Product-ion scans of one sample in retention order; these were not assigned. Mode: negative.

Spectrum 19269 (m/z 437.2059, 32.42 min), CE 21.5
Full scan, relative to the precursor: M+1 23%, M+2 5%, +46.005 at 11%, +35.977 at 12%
[68.994, 94] [69.212, 87] [112.984, 1000]

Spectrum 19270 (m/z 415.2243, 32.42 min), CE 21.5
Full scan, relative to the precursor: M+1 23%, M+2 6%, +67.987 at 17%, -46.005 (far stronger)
[50.980, 525] [79.911, 500] [112.984, 1000] [212.911, 833]

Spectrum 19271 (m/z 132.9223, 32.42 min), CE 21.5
[100.932, 68] [115.919, 1000] [116.920, 35] [132.922, 152]

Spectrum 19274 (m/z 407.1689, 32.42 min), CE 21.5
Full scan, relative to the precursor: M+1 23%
[68.994, 78] [70.056, 44] [70.061, 188] [94.099, 23] [112.984, 1000] [180.819, 22] [221.948, 26] [333.270, 28] [348.952, 25] [382.845, 24]

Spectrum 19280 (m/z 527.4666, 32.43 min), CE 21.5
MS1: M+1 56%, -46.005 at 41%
[55.013, 11] [112.984, 29] [115.920, 15] [199.850, 26] [212.911, 74] [215.934, 16] [241.914, 88] [263.945, 12] [435.419, 42] [443.049, 12] [470.418, 17] [487.841, 12] [527.466, 1000]

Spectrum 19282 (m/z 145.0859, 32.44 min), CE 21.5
[59.012, 33] [71.072, 95] [71.077, 78] [71.080, 56] [83.049, 266] [99.080, 155] [99.924, 35] [100.932, 343] [101.059, 297] [115.919, 1000] [116.919, 95] [116.927, 65] [145.086, 263]

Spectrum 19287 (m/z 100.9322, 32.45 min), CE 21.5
[57.033, 40] [57.933, 22] [100.932, 1000]

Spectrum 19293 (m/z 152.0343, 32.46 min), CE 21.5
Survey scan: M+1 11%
[54.997, 24] [61.003, 23] [84.885, 29] [108.044, 30] [109.028, 32] [122.036, 26] [152.034, 1000]

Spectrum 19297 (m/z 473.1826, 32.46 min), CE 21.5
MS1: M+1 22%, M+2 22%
[68.994, 130] [77.946, 38] [112.984, 1000] [160.885, 33]

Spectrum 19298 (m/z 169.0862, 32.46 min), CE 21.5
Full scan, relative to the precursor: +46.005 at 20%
[71.048, 68] [71.072, 96] [71.076, 148] [71.079, 143] [97.064, 144] [125.059, 165] [125.096, 1000] [134.864, 60] [169.086, 514]

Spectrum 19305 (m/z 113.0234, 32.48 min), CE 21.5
[59.049, 20] [68.994, 1000]

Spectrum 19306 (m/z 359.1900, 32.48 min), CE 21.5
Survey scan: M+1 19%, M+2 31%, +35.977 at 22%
[112.984, 752] [212.093, 258] [233.166, 1000] [295.181, 534] [303.675, 260]

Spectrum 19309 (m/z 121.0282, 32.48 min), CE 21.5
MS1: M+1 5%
[50.006, 23] [62.218, 21] [66.714, 24] [69.778, 24] [70.357, 195] [70.560, 22] [72.181, 23] [77.567, 24] [121.028, 1000]

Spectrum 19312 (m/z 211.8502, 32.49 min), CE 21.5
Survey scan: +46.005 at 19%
[118.923, 29] [167.107, 24] [176.882, 22] [179.858, 1000] [180.859, 472] [211.849, 120]

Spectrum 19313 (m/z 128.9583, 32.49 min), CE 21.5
[54.919, 181] [85.028, 1000] [88.936, 204] [101.023, 249]

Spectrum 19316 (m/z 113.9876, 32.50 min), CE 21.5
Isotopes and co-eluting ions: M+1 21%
[57.033, 31] [59.049, 46] [68.994, 1000] [69.998, 818] [113.988, 129]

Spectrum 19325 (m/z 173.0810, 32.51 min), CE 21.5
[51.956, 28] [59.012, 115] [76.957, 60] [78.953, 71] [98.138, 29] [111.080, 457] [112.984, 109] [125.074, 30] [127.111, 48] [127.875, 30] [129.054, 37] [129.091, 55] [155.886, 58] [156.893, 48] [173.081, 1000]

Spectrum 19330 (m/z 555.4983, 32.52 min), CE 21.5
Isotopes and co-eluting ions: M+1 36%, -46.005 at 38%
[71.070, 16] [71.075, 59] [71.079, 33] [91.021, 20] [93.016, 16] [148.108, 12] [200.976, 13] [221.221, 16] [450.861, 16] [463.453, 46] [483.512, 16] [555.498, 1000]

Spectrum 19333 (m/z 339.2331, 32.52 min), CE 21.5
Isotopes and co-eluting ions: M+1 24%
[163.111, 40] [339.233, 1000]

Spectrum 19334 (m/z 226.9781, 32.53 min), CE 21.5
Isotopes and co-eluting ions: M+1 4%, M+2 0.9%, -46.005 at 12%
[68.994, 77] [112.984, 1000]

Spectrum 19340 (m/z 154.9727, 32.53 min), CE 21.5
[58.990, 101] [60.986, 223] [68.994, 165] [101.037, 24] [111.080, 21] [112.984, 1000] [154.973, 28]

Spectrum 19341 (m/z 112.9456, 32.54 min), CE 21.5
[68.994, 1000]

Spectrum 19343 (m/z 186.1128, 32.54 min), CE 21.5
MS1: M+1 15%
[70.088, 167] [70.092, 54] [99.924, 23] [112.984, 40] [125.096, 572] [142.897, 187] [155.190, 23] [158.892, 292] [169.085, 24] [186.113, 1000]

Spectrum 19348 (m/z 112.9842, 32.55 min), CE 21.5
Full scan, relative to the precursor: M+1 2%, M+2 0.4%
[68.994, 1000] [112.984, 89]

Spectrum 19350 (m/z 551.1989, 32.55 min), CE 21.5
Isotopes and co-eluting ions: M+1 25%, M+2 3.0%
[68.994, 109] [112.984, 1000]

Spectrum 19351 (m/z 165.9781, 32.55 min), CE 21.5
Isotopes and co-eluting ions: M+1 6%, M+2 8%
[122.031, 10] [165.978, 1000]

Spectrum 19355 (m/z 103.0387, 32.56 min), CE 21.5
[57.033, 1000] [59.049, 210] [99.052, 61] [103.039, 248]

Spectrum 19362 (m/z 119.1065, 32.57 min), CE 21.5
[61.987, 871] [71.067, 403] [71.073, 1000] [71.077, 627] [71.080, 431] [99.924, 289] [100.924, 690] [101.923, 494] [112.004, 279]

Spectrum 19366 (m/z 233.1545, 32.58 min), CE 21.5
[83.049, 21] [112.984, 139] [137.004, 24] [138.999, 322] [142.935, 13] [144.952, 16] [157.884, 53] [158.882, 16] [158.892, 52] [158.932, 17] [159.065, 11] [159.893, 48] [171.834, 12] [176.942, 22] [188.942, 82] [189.941, 11] [200.865, 65] [200.939, 217] [201.864, 44] [201.940, 203] [233.155, 1000]

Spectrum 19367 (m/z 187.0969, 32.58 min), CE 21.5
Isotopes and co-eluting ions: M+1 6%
[84.937, 25] [89.038, 18] [99.924, 77] [103.008, 19] [115.919, 47] [116.927, 42] [125.096, 493] [126.100, 32] [129.935, 30] [142.897, 157] [143.071, 22] [143.107, 40] [143.898, 192] [158.892, 245] [159.893, 257] [175.941, 27] [187.097, 1000]

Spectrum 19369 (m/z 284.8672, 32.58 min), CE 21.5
[112.985, 93] [158.890, 107] [252.877, 1000] [284.866, 42]

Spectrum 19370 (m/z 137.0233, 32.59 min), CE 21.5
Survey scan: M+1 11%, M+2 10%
[81.059, 63] [93.033, 989] [93.044, 173] [108.020, 220] [137.023, 1000]

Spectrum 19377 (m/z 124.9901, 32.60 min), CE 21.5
[69.033, 89] [96.959, 1000] [124.990, 823]

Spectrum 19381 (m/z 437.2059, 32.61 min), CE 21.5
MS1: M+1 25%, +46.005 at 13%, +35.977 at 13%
[68.994, 106] [112.984, 1000]

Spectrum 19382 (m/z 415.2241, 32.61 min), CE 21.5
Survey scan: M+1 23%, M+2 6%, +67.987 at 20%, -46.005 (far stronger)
[57.978, 417] [112.889, 390] [112.984, 588] [125.045, 408] [212.910, 1000] [213.912, 485] [241.912, 445] [355.291, 493] [402.910, 456]

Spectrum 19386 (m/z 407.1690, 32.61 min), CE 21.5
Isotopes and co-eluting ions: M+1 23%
[60.062, 22] [68.994, 93] [70.059, 241] [112.984, 1000] [194.892, 22] [222.775, 26]

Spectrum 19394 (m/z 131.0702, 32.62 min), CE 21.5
[50.934, 108] [66.006, 103] [71.068, 130] [71.074, 400] [71.078, 223] [85.065, 288] [87.044, 1000] [89.991, 91] [113.925, 167] [131.070, 719]

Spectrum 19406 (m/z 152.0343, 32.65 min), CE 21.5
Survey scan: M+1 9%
[108.044, 31] [122.036, 59] [152.034, 1000]

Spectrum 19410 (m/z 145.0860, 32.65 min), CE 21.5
[71.072, 88] [71.077, 58] [71.080, 41] [83.049, 281] [99.080, 164] [99.924, 58] [100.932, 382] [101.059, 295] [115.919, 1000] [116.920, 110] [116.927, 37] [122.122, 28] [127.039, 48] [145.086, 284]

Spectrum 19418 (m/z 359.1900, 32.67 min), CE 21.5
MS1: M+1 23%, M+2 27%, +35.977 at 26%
[76.045, 159] [112.984, 686] [130.089, 168] [228.221, 178] [233.166, 1000] [253.090, 199] [295.183, 414] [300.725, 207] [349.985, 175] [350.972, 215]

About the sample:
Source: Solanum lycopersicum
Instrument: Thermo Q Exactive Plus Orbitrap
This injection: method: C30 reversed phase, negative mode; strain: Moneymaker; material: roots; extract: isopropanol/chloroform/methanol lipid extraction; treatment: hypoxia (48 h waterlogging); chromatography: Reversed phase; Thermo Accucore C30 (150 x 2.1mm,2.6um)
Project: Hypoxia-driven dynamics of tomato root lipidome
